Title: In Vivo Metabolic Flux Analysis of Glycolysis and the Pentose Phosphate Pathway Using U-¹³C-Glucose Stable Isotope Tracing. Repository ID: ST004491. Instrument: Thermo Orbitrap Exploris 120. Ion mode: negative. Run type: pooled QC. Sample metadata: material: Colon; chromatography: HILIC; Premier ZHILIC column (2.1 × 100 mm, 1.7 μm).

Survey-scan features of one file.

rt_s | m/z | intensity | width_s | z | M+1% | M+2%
202 | 261.055 | 3.7e4 | 3 | - | - | -
202 | 297.782 | 3.6e4 | 2 | - | - | -
202 | 264.781 | 3.6e4 | 3 | - | - | -
202 | 187.072 | 3.6e4 | 2 | - | - | -
202 | 237.916 | 3.5e4 | 2 | - | - | -
202 | 187.061 | 3.5e4 | 5 | - | - | -
202 | 330.131 | 3.5e4 | 3 | - | - | -
202 | 163.852 | 3.5e4 | 4 | - | - | -
202 | 295.050 | 3.4e4 | 2 | - | - | -
202 | 280.755 | 3.4e4 | 4 | - | - | -
202 | 228.009 | 3.3e4 | 4 | - | - | -
202 | 307.887 | 3.1e4 | 5 | - | - | -
202 | 164.895 | 2.8e4 | 3 | - | - | -
202 | 288.769 | 2.8e4 | 3 | - | - | -
202 | 234.872 | 2.8e4 | 8 | - | - | -
202 | 229.083 | 2.8e4 | 2 | - | - | -
202 | 179.955 | 2.8e4 | 3 | - | - | -
202 | 156.931 | 2.8e4 | 6 | - | - | -
202 | 160.893 | 2.7e4 | 1 | - | - | -
202 | 298.752 | 2.7e4 | 4 | - | - | -
203 | 172.830 | 2.8e5 | 4 | - | - | -
203 | 193.854 | 1.1e5 | 3 | - | - | -
203 | 174.829 | 1.1e5 | 4 | - | - | -
203 | 226.012 | 7.8e4 | 5 | - | - | -
203 | 282.778 | 7.2e4 | 3 | - | - | -
203 | 210.983 | 6.8e4 | 6 | - | - | -
203 | 171.889 | 5.4e4 | 3 | - | - | -
203 | 187.885 | 5.4e4 | 4 | - | - | -
203 | 173.886 | 4.1e4 | 3 | - | - | -
203 | 176.826 | 3.7e4 | 4 | - | - | -
203 | 171.066 | 3.5e4 | 3 | - | - | -
203 | 186.925 | 3.2e4 | 3 | - | - | -
203 | 177.903 | 2.0e5 | 3 | - | - | -
203 | 192.856 | 1.2e5 | 2 | - | - | -
203 | 161.022 | 8.9e4 | 2 | - | - | -
203 | 160.038 | 7.3e4 | 2 | - | - | -
203 | 213.880 | 4.4e4 | 4 | - | - | -
203 | 216.881 | 3.6e4 | 2 | - | - | -
203 | 157.040 | 2.7e4 | 2 | - | - | -
204 | 190.859 | 1.8e5 | 2 | - | - | -
